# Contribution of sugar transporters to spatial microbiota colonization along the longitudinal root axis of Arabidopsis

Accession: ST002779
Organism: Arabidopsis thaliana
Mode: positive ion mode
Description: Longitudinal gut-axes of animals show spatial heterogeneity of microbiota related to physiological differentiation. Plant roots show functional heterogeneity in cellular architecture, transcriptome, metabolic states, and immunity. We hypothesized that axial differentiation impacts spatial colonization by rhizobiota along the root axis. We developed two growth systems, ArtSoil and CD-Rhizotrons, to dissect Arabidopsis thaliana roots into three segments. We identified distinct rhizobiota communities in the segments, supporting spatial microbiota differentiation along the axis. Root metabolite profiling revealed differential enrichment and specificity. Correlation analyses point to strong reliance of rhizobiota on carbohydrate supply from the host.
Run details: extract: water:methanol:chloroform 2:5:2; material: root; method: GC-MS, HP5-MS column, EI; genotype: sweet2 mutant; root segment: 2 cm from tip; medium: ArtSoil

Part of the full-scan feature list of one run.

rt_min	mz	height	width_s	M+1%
23.92	129.1	7.2e4	2	18
23.92	145.1	2.6e4	2	-
23.92	121.1	2.6e4	2	-
23.92	95.1	2.5e4	2	-
23.92	133.1	2.3e4	3	-
23.92	119.1	2.3e4	2	-
23.92	255.2	2.3e4	2	23
23.92	107.1	2.1e4	2	-
23.92	356.3	2.0e4	2	-
23.92	159.1	1.9e4	2	-
23.92	161.1	1.8e4	2	-
23.92	109.1	1.7e4	2	-
23.92	163.1	1.6e4	2	20
23.93	486.5	3.2e4	2	38
23.93	381.4	3.1e4	2	32
23.93	135.1	1.8e4	2	-
24.67	221.1	2.6e4	3	24
24.68	355.1	2.3e4	3	36
25.85	221.1	1.7e4	4	-
25.85	355.1	1.5e4	4	37
